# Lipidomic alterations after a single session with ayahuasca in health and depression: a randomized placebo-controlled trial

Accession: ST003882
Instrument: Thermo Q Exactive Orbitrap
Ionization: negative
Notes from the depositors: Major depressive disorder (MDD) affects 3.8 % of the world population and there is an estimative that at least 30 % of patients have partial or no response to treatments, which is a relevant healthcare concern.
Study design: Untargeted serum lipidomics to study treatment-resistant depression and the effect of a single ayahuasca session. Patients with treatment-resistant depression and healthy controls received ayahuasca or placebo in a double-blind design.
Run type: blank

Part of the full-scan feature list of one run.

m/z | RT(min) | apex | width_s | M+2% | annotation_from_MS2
348.9027 | 0.18 | 6.7e5 | 7 | 14 |
133.0143 | 0.20 | 5.5e5 | 14 | - | C4H5O5-
147.0299 | 0.20 | 4.4e5 | 20 | - |
134.8650 | 0.22 | 5.0e5 | 15 | - |
123.9021 | 0.29 | 5.7e5 | 34 | - |
414.8710 | 0.41 | 4.9e5 | 19 | - |
235.9535 | 0.44 | 2.9e6 | 22 | - |
391.9083 | 0.49 | 2.7e6 | 16 | - |
295.9203 | 0.50 | 4.8e5 | 19 | - |
313.9310 | 0.52 | 6.9e6 | 18 | - |
469.8854 | 0.52 | 7.2e5 | 15 | 23 |
373.8976 | 0.52 | 6.4e5 | 14 | - |
315.9275 | 0.53 | 7.8e5 | 17 | - |
393.9042 | 0.53 | 4.3e5 | 18 | - |
355.9778 | 0.59 | 6.6e5 | 22 | - |
380.0326 | 0.60 | 6.9e5 | 23 | - |
434.8613 | 0.61 | 5.0e5 | 45 | - |
468.2817 | 0.63 | 1.1e6 | 17 | 7 |
279.9179 | 0.75 | 2.5e8 | 4 | 9 |
582.8250 | 0.75 | 5.4e6 | 4 | 16 |
196.9961 | 0.75 | 1.9e6 | 4 | - |
195.9997 | 0.75 | 8.7e5 | 3 | - |
171.9810 | 0.75 | 7.1e5 | 4 | - |
139.0071 | 0.76 | 5.3e6 | 4 | 4 | C3H7O4S-
223.9847 | 0.76 | 2.5e6 | 4 | - |
146.9598 | 0.76 | 1.4e6 | 4 | - |
178.9632 | 0.76 | 7.2e5 | 5 | - |
200.9451 | 0.77 | 1.2e6 | 6 | - |
282.9482 | 0.78 | 5.0e5 | 6 | - |
141.0110 | 0.80 | 4.0e5 | 9 | - |
127.0013 | 0.82 | 2.1e6 | 7 | - |
245.1393 | 0.82 | 7.0e5 | 5 | - |
141.0115 | 0.82 | 4.3e5 | 5 | - |
142.0202 | 0.83 | 3.0e6 | 10 | - |
531.3287 | 0.83 | 6.4e5 | 5 | - |
141.0531 | 0.83 | 5.1e5 | 47 | - |
119.9470 | 0.86 | 1.2e6 | 69 | - |
141.0113 | 0.87 | 4.8e5 | 8 | - |
293.1759 | 0.88 | 3.7e6 | 4 | - |
254.9611 | 0.92 | 2.0e6 | 145 | - |
314.9283 | 0.92 | 1.2e6 | 188 | - |
374.8946 | 0.92 | 7.5e5 | 180 | - |
414.8871 | 0.92 | 4.6e5 | 38 | - |
387.0262 | 0.97 | 6.5e5 | 30 | - |
141.0112 | 0.97 | 5.0e5 | 12 | - |
142.0202 | 0.98 | 3.0e6 | 6 | - |
305.0233 | 0.99 | 1.8e6 | 36 | - |
127.0013 | 1.00 | 2.2e6 | 7 | - |
435.2024 | 1.03 | 1.4e7 | 5 | 4 | C23H31O8-
411.1579 | 1.03 | 3.1e6 | 5 | 28 |
142.0202 | 1.03 | 3.0e6 | 5 | - |
438.1769 | 1.03 | 2.4e6 | 5 | 3 |
421.1869 | 1.03 | 5.3e5 | 5 | - |
374.9921 | 1.07 | 9.5e5 | 3 | - |
477.2129 | 1.08 | 2.3e6 | 5 | 4 |
299.0061 | 1.08 | 2.0e6 | 4 | - |
201.0255 | 1.08 | 1.8e6 | 3 | - |
218.0063 | 1.08 | 7.6e5 | 5 | - |
381.0092 | 1.08 | 6.3e5 | 4 | - |
202.9874 | 1.08 | 5.6e5 | 4 | - |
141.0215 | 1.09 | 4.3e5 | 41 | - |
793.3810 | 1.10 | 7.0e5 | 5 | 18 |
141.0115 | 1.15 | 4.3e5 | 26 | - |
142.0202 | 1.18 | 2.7e6 | 36 | - |
127.0013 | 1.20 | 1.7e6 | 16 | - |
345.2028 | 1.20 | 4.3e5 | 5 | - |
325.1842 | 1.23 | 1.0e6 | 10 | 10 |
719.3443 | 1.25 | 4.7e5 | 6 | - |
339.1998 | 1.39 | 6.7e5 | 10 | - |
473.2180 | 1.40 | 7.5e5 | 5 | - |
156.9908 | 1.44 | 4.7e6 | 21 | 7 |
573.3395 | 1.51 | 1.2e6 | 5 | 7 |
127.0013 | 1.52 | 1.4e6 | 6 | - |
448.1744 | 1.55 | 3.6e6 | 5 | 3 |
445.1997 | 1.55 | 2.2e6 | 5 | 4 |
421.1553 | 1.55 | 2.0e6 | 5 | 32 |
169.9288 | 1.88 | 1.1e6 | 283 | - |
119.9470 | 1.90 | 1.2e6 | 94 | - |
141.0170 | 1.92 | 8.3e7 | 88 | 1 |
223.0200 | 1.92 | 4.5e6 | 7 | - |
305.0232 | 1.92 | 3.1e6 | 5 | - |
127.0013 | 1.92 | 2.7e6 | 7 | - |
387.0262 | 1.92 | 1.0e6 | 5 | - |
336.9641 | 1.92 | 4.8e5 | 10 | - |
396.9308 | 1.93 | 5.7e5 | 38 | - |
116.9725 | 1.93 | 4.8e5 | 96 | - |
146.9660 | 1.94 | 2.2e7 | 279 | - |
121.9441 | 1.94 | 4.0e5 | 159 | - |
127.0013 | 1.95 | 2.3e6 | 7 | - |
299.0061 | 1.98 | 1.9e6 | 7 | - |
201.0256 | 1.98 | 1.5e6 | 3 | 13 |
381.0092 | 1.98 | 4.4e5 | 11 | - |
127.0012 | 2.06 | 1.3e6 | 2 | - |
127.0013 | 2.15 | 1.4e6 | 18 | - |
311.9016 | 2.69 | 4.0e5 | 91 | - |
370.8688 | 2.88 | 8.1e5 | 147 | - |
361.1873 | 3.14 | 4.5e6 | 5 | 6 |
301.1661 | 3.15 | 4.2e6 | 6 | 6 |
167.9317 | 3.24 | 3.4e6 | 284 | - |
209.9690 | 3.24 | 5.2e5 | 279 | - |
217.0390 | 3.29 | 6.5e5 | 94 | - |
284.9906 | 3.30 | 4.7e5 | 77 | - |
456.9955 | 3.35 | 9.0e5 | 38 | - |
202.9875 | 3.36 | 3.2e6 | 264 | - |
208.9347 | 3.41 | 1.9e6 | 360 | - |
288.9091 | 3.42 | 9.7e5 | 185 | - |
270.9261 | 3.42 | 6.0e5 | 74 | - |
238.9895 | 3.42 | 6.0e5 | 26 | - |
255.9487 | 3.42 | 4.4e5 | 23 | - |
201.0256 | 3.43 | 2.6e7 | 26 | 14 |
359.0147 | 3.43 | 2.2e6 | 21 | 15 |
254.9487 | 3.43 | 2.1e6 | 29 | - |
187.0099 | 3.43 | 1.1e6 | 25 | 15 |
219.0070 | 3.43 | 8.2e5 | 66 | - |
237.9924 | 3.43 | 6.1e5 | 25 | - |
218.9992 | 3.43 | 4.8e5 | 49 | - |
217.0140 | 3.43 | 4.7e5 | 71 | - |
217.0118 | 3.43 | 4.0e5 | 37 | - |
236.9922 | 3.45 | 3.9e6 | 24 | - |
374.9922 | 3.45 | 2.9e6 | 35 | - |
210.9317 | 3.45 | 7.9e5 | 360 | - |
256.9459 | 3.45 | 4.6e5 | 23 | - |
283.0287 | 3.46 | 2.4e6 | 28 | - |
220.9959 | 3.46 | 1.5e6 | 68 | - |
216.9920 | 3.46 | 5.5e5 | 53 | - |
203.0296 | 3.48 | 4.6e5 | 17 | - |
364.8892 | 3.53 | 6.1e5 | 170 | - |
346.8786 | 3.53 | 4.5e5 | 142 | - |
286.9121 | 3.59 | 2.2e6 | 205 | - |
235.9536 | 3.63 | 1.2e6 | 206 | - |
391.9083 | 3.69 | 9.1e5 | 163 | - |
313.9310 | 3.70 | 2.7e6 | 186 | - |
361.2598 | 3.80 | 9.9e5 | 7 | - | C19H37O6-
355.9779 | 3.90 | 4.9e5 | 184 | - |
112.9857 | 5.18 | 8.9e5 | 17 | - |
389.2910 | 5.22 | 5.0e6 | 6 | 4 |
695.3123 | 5.23 | 5.2e5 | 6 | - |
353.0138 | 5.43 | 1.0e6 | 7 | - |
380.0327 | 5.43 | 6.2e5 | 7 | - |
389.2911 | 5.45 | 1.3e8 | 6 | 3 |
365.2464 | 5.45 | 1.4e7 | 5 | 33 |
441.2630 | 5.45 | 1.3e7 | 5 | 35 |
375.2753 | 5.45 | 2.9e6 | 5 | - |
124.9914 | 5.45 | 1.7e6 | 7 | - |
112.9857 | 5.45 | 1.4e6 | 20 | - |
470.2797 | 5.45 | 1.0e6 | 9 | - |
489.2478 | 5.45 | 8.2e5 | 10 | 40 |
279.2330 | 5.45 | 4.9e5 | 97 | - |
618.2987 | 5.45 | 4.7e5 | 5 | - |
591.2796 | 5.45 | 4.2e5 | 4 | 58 |
468.2818 | 5.46 | 1.7e7 | 9 | - |
540.3215 | 5.46 | 6.6e5 | 7 | - |
158.9755 | 5.46 | 4.6e5 | 10 | - |
355.0106 | 5.46 | 4.1e5 | 7 | - |
519.2789 | 5.48 | 8.4e5 | 8 | - |
391.9082 | 5.74 | 4.7e5 | 118 | - |
146.9659 | 5.76 | 1.8e7 | 160 | - |
209.9690 | 5.88 | 4.3e5 | 117 | - |
167.9317 | 6.26 | 3.3e6 | 117 | - |
417.3223 | 7.09 | 2.9e6 | 7 | 3 | C23H45O6-
169.9288 | 7.19 | 1.1e6 | 117 | - |
540.3213 | 7.44 | 6.3e5 | 7 | - |
618.2988 | 7.44 | 4.7e5 | 8 | - |
441.2630 | 7.46 | 7.4e6 | 8 | 38 |
380.0327 | 7.46 | 4.8e5 | 7 | - |
417.3222 | 7.47 | 7.2e7 | 7 | 4 |
393.2779 | 7.47 | 7.4e6 | 7 | 30 |
403.3065 | 7.47 | 2.0e6 | 7 | 4 |
420.2969 | 7.47 | 4.4e5 | 7 | - |
519.2789 | 7.48 | 1.3e6 | 7 | - |
353.0136 | 7.48 | 5.1e5 | 7 | 45 |
491.2443 | 7.48 | 4.3e5 | 8 | - |
547.2614 | 8.04 | 6.8e5 | 52 | - |
137.0275 | 8.06 | 4.3e5 | 47 | - |
546.2590 | 8.08 | 2.0e6 | 59 | - |
762.5853 | 8.08 | 4.6e5 | 27 | - |
761.5814 | 8.14 | 9.7e5 | 32 | - |
520.2412 | 8.14 | 4.8e5 | 57 | - |
489.2474 | 8.15 | 2.0e6 | 59 | - |
521.2373 | 8.15 | 5.7e5 | 77 | - |
519.2400 | 8.20 | 1.3e6 | 83 | - |
124.9914 | 8.28 | 1.7e6 | 38 | - |
491.2437 | 8.28 | 8.5e5 | 72 | - |
490.2509 | 8.35 | 6.2e5 | 69 | - |
311.2956 | 8.36 | 4.7e5 | 36 | - |
471.2815 | 8.41 | 7.0e5 | 51 | - |
279.2330 | 8.42 | 5.5e5 | 44 | - |
503.2137 | 8.43 | 4.8e5 | 7 | - |
443.2473 | 8.44 | 3.7e6 | 5 | 11 |
479.2243 | 8.44 | 8.7e5 | 5 | 42 |
437.2766 | 8.44 | 4.7e5 | 57 | - |
506.2432 | 8.46 | 5.2e5 | 6 | - |
468.2818 | 8.53 | 4.1e7 | 82 | - |
441.2632 | 8.53 | 2.8e7 | 71 | - |
389.3094 | 8.53 | 1.0e7 | 58 | - |
444.2627 | 8.53 | 2.8e6 | 76 | - |
112.9857 | 8.53 | 2.2e6 | 44 | - |
520.2819 | 8.53 | 1.4e6 | 66 | - |
661.5258 | 8.53 | 1.0e6 | 28 | - |
531.2850 | 8.53 | 5.9e5 | 71 | - |
775.6131 | 8.53 | 5.5e5 | 5 | - |
465.5736 | 8.53 | 4.4e5 | 23 | - |
337.2360 | 8.53 | 4.3e5 | 27 | - |
459.3281 | 8.54 | 4.9e5 | 57 | - |
465.3517 | 8.55 | 7.6e5 | 68 | - |
480.3251 | 8.61 | 4.0e5 | 80 | - |
684.5974 | 8.64 | 5.4e5 | 17 | - |
686.5687 | 8.64 | 4.8e5 | 22 | - |
375.2935 | 8.65 | 4.4e5 | 53 | - |
445.3534 | 8.66 | 2.1e6 | 5 | - |
465.0471 | 8.67 | 4.1e5 | 8 | - |
137.0274 | 8.67 | 4.0e5 | 16 | - |
390.3126 | 8.69 | 2.5e6 | 52 | - |
683.5941 | 8.69 | 1.1e6 | 25 | - |
453.2885 | 8.70 | 1.2e6 | 60 | - |
124.9914 | 8.73 | 1.9e6 | 38 | - |
396.3479 | 8.73 | 1.2e6 | 5 | - |
539.3251 | 8.73 | 6.8e5 | 59 | - |
466.2819 | 8.73 | 5.3e5 | 47 | - |
519.2790 | 8.75 | 4.3e6 | 69 | - |
470.2794 | 8.75 | 2.3e6 | 82 | - |
112.9857 | 8.75 | 2.1e6 | 23 | - |
669.2960 | 8.75 | 1.3e6 | 55 | 24 |
496.3127 | 8.75 | 8.0e5 | 105 | - |
639.2640 | 8.75 | 5.9e5 | 15 | - |
365.2664 | 8.76 | 6.6e5 | 48 | - |
465.3075 | 8.77 | 2.7e8 | 73 | - |
451.2921 | 8.77 | 1.5e7 | 71 | - |
443.2598 | 8.77 | 1.0e7 | 74 | - |
405.2861 | 8.77 | 7.4e6 | 69 | - |
468.3082 | 8.77 | 4.5e6 | 66 | - |
689.5580 | 8.77 | 1.7e6 | 29 | - |
479.3225 | 8.77 | 1.1e6 | 89 | - |
465.5753 | 8.77 | 5.6e5 | 37 | - |
602.3102 | 8.77 | 4.4e5 | 59 | - |
493.3386 | 8.78 | 4.9e6 | 111 | - |
484.2641 | 8.78 | 4.2e5 | 7 | - |
547.3130 | 8.79 | 8.0e5 | 65 | - |
469.3113 | 8.93 | 6.6e5 | 56 | - |
407.2824 | 8.93 | 5.2e5 | 46 | - |
445.2575 | 8.93 | 5.2e5 | 47 | - |
467.3062 | 8.95 | 1.8e7 | 68 | - |
465.2730 | 8.95 | 1.6e6 | 69 | - |
507.4778 | 8.96 | 5.4e5 | 22 | - |
557.2999 | 8.96 | 4.6e5 | 56 | - |
465.3353 | 8.99 | 9.7e5 | 67 | - |
495.3370 | 9.01 | 4.6e5 | 35 | - |
697.3269 | 9.01 | 4.5e5 | 16 | - |
544.2864 | 9.04 | 9.6e5 | 61 | - |
543.2295 | 9.04 | 8.4e5 | 33 | - |
564.3443 | 9.04 | 5.9e5 | 5 | - |
466.2750 | 9.04 | 5.8e5 | 70 | - |
585.3312 | 9.11 | 5.4e5 | 51 | - |
615.3241 | 9.12 | 1.1e7 | 96 | - |
591.2798 | 9.12 | 7.7e6 | 13 | 47 |
618.2990 | 9.12 | 5.1e6 | 97 | 23 |
543.2848 | 9.12 | 3.0e6 | 62 | - |
555.3030 | 9.12 | 2.5e6 | 96 | - |
465.2800 | 9.12 | 1.5e6 | 61 | - |
483.2636 | 9.12 | 9.5e5 | 53 | - |
601.3088 | 9.12 | 9.2e5 | 89 | - |
853.5906 | 9.12 | 7.9e5 | 3 | 48 |
618.3245 | 9.12 | 7.7e5 | 92 | - |
603.2511 | 9.12 | 7.6e5 | 36 | - |
693.2476 | 9.12 | 6.0e5 | 4 | - |
465.2632 | 9.12 | 5.9e5 | 7 | - |
137.0275 | 9.12 | 4.2e5 | 12 | - |
776.6160 | 9.12 | 4.1e5 | 6 | - |
112.9857 | 9.13 | 2.1e6 | 7 | - |
617.3232 | 9.18 | 2.0e6 | 93 | - |
864.5764 | 9.23 | 8.6e5 | 24 | - | PC 38:6, C46H80NO8P [M+CH3COO]-
137.0275 | 9.42 | 4.6e5 | 21 | - |
167.9317 | 9.69 | 1.1e6 | 74 | - |
137.0275 | 9.73 | 4.9e5 | 23 | - |
137.0274 | 9.95 | 4.2e5 | 4 | - |
667.5999 | 9.98 | 2.9e6 | 14 | - |
670.5744 | 9.99 | 1.2e6 | 13 | - |
643.5550 | 10.00 | 6.8e5 | 12 | 37 |
668.6032 | 10.01 | 1.1e6 | 16 | - |
840.5765 | 10.05 | 2.8e6 | 22 | 16 |
549.5254 | 10.07 | 4.3e5 | 29 | - |
585.3301 | 10.10 | 6.1e5 | 7 | - |
137.0273 | 10.10 | 5.1e5 | 7 | - |
484.3127 | 10.16 | 4.6e5 | 21 | - |
507.3543 | 10.19 | 1.6e7 | 24 | 7 | C26H51O9-
510.3290 | 10.19 | 1.6e6 | 66 | 13 |
483.3099 | 10.19 | 1.2e6 | 36 | - |
485.3065 | 10.19 | 5.8e5 | 18 | - |
317.0369 | 10.21 | 1.5e6 | 145 | - |
137.0275 | 10.21 | 4.6e5 | 11 | - |
389.0767 | 10.21 | 4.2e5 | 23 | - |
377.0582 | 10.22 | 7.4e5 | 153 | - |
279.9179 | 10.22 | 4.0e5 | 7 | - |
367.3581 | 10.30 | 7.1e5 | 11 | - |
237.9927 | 10.34 | 4.9e5 | 43 | - |
423.4209 | 10.34 | 4.0e5 | 21 | - |
318.0368 | 10.37 | 4.1e5 | 29 | - |
997.8293 | 10.39 | 7.7e5 | 6 | - |
228.0404 | 10.39 | 6.3e5 | 50 | - |
255.9490 | 10.40 | 3.9e5 | 38 | - |
174.9547 | 10.41 | 6.5e5 | 44 | - |
288.9092 | 10.41 | 6.2e5 | 40 | - |
968.8244 | 10.41 | 5.2e5 | 6 | - |
408.8700 | 10.41 | 4.2e5 | 36 | - |
141.0112 | 10.41 | 4.2e5 | 12 | - |
310.9022 | 10.42 | 2.0e6 | 40 | - |
965.8510 | 10.42 | 1.6e6 | 4 | 16 |
254.9611 | 10.42 | 1.4e6 | 49 | - |
270.9262 | 10.42 | 9.6e5 | 46 | - |
615.2705 | 10.42 | 7.7e5 | 18 | - |
941.8062 | 10.42 | 7.3e5 | 6 | 50 |
765.2871 | 10.42 | 5.4e5 | 34 | - |
390.9140 | 10.42 | 5.2e5 | 44 | - |
276.9431 | 10.42 | 4.3e5 | 53 | - |
765.3412 | 10.42 | 4.0e5 | 16 | - |
451.2920 | 10.43 | 7.2e6 | 39 | - |
232.9247 | 10.43 | 5.9e6 | 46 | - |
154.9474 | 10.43 | 4.5e6 | 47 | - |
292.8917 | 10.43 | 2.1e6 | 41 | - |
741.2976 | 10.43 | 1.0e6 | 9 | 60 |
591.5726 | 10.43 | 9.1e5 | 11 | - |
801.2644 | 10.43 | 8.1e5 | 9 | 87 |
768.3158 | 10.43 | 6.4e5 | 6 | 37 |
686.5696 | 10.43 | 6.0e5 | 4 | - |
453.2890 | 10.43 | 5.8e5 | 36 | - |
238.9896 | 10.43 | 5.8e5 | 43 | - |
543.2300 | 10.43 | 5.0e5 | 27 | - |
603.2517 | 10.43 | 4.7e5 | 23 | - |
868.6073 | 10.43 | 4.3e5 | 33 | - |
434.8614 | 10.44 | 7.3e5 | 37 | - |
336.9098 | 10.44 | 6.7e5 | 51 | - |
543.2848 | 10.46 | 1.3e6 | 47 | - |
394.9803 | 10.46 | 4.4e5 | 35 | - |
293.8913 | 10.46 | 4.4e5 | 41 | - |
766.2886 | 10.46 | 4.0e5 | 31 | - |
524.3335 | 10.47 | 2.8e6 | 34 | - |
232.9790 | 10.47 | 8.7e5 | 39 | - |
541.3475 | 10.47 | 6.0e5 | 25 | - |
561.2873 | 10.47 | 4.8e5 | 41 | - |
535.3860 | 10.47 | 4.5e5 | 29 | - |
643.3557 | 10.47 | 4.3e5 | 32 | - |
572.8767 | 10.47 | 4.0e5 | 41 | - |
127.0013 | 10.48 | 2.7e6 | 54 | - |
396.9309 | 10.48 | 1.3e6 | 46 | - |
660.3461 | 10.48 | 7.4e5 | 14 | - |
675.2915 | 10.48 | 6.8e5 | 19 | - |
412.9505 | 10.48 | 4.5e5 | 49 | - |
663.6297 | 10.48 | 4.4e5 | 9 | - |
540.3216 | 10.49 | 1.5e7 | 39 | 11 |
172.9579 | 10.49 | 7.8e6 | 51 | - |
591.3183 | 10.49 | 2.8e6 | 18 | - |
547.3130 | 10.49 | 8.1e5 | 27 | - |
633.3267 | 10.49 | 7.6e5 | 14 | 60 |
292.9461 | 10.49 | 6.4e5 | 38 | - |
370.8688 | 10.49 | 6.4e5 | 41 | - |
143.0211 | 10.49 | 6.3e5 | 53 | - |
392.9054 | 10.49 | 5.5e5 | 26 | - |
544.2869 | 10.49 | 5.2e5 | 15 | - |
155.9469 | 10.49 | 4.6e5 | 43 | - |
291.0077 | 10.49 | 4.3e5 | 44 | - |
537.3471 | 10.50 | 1.0e8 | 28 | 13 |
513.3024 | 10.50 | 9.3e6 | 26 | 45 |
519.2792 | 10.50 | 2.3e6 | 53 | - |
452.2949 | 10.50 | 2.2e6 | 38 | - |
208.9347 | 10.50 | 1.9e6 | 46 | - |
657.3714 | 10.50 | 1.9e6 | 21 | 22 |
525.3302 | 10.50 | 1.1e6 | 26 | - |
597.3500 | 10.50 | 8.1e5 | 19 | - |
523.3313 | 10.52 | 7.7e6 | 29 | - |
202.9875 | 10.52 | 4.4e6 | 61 | - |
477.3257 | 10.52 | 3.2e6 | 27 | - |
414.8869 | 10.52 | 8.9e5 | 39 | - |
233.9243 | 10.52 | 8.4e5 | 40 | - |
141.0227 | 10.52 | 5.3e5 | 74 | - |
490.8732 | 10.52 | 5.2e5 | 41 | - |
330.8927 | 10.53 | 6.6e5 | 38 | - |
593.3181 | 10.53 | 4.3e5 | 16 | - |
284.9906 | 10.54 | 1.1e6 | 53 | - |
318.9955 | 10.54 | 7.1e5 | 47 | - |
521.2373 | 10.54 | 4.9e5 | 35 | - |
311.9017 | 10.56 | 4.8e5 | 45 | - |
441.2632 | 10.57 | 1.5e7 | 48 | 38 |
314.9279 | 10.57 | 2.0e6 | 46 | - |
687.3096 | 10.57 | 6.7e5 | 35 | - |
465.3422 | 10.57 | 5.7e5 | 9 | - |
674.3499 | 10.57 | 4.4e5 | 33 | - |
494.8993 | 10.57 | 4.3e5 | 42 | - |
472.9171 | 10.57 | 4.1e5 | 33 | - |
299.0062 | 10.59 | 1.3e7 | 142 | - |
254.9487 | 10.59 | 1.7e6 | 50 | - |
519.2403 | 10.59 | 1.2e6 | 34 | - |
210.9318 | 10.59 | 8.6e5 | 41 | - |
382.0127 | 10.59 | 7.2e5 | 58 | - |
381.3740 | 10.59 | 5.0e5 | 19 | - |
236.9923 | 10.60 | 2.5e6 | 62 | - |
406.2888 | 10.60 | 7.4e5 | 41 | - |
476.9847 | 10.60 | 5.8e5 | 42 | - |
474.8538 | 10.60 | 5.5e5 | 34 | - |
217.0139 | 10.60 | 5.1e5 | 111 | - |
374.8946 | 10.61 | 1.5e6 | 43 | - |
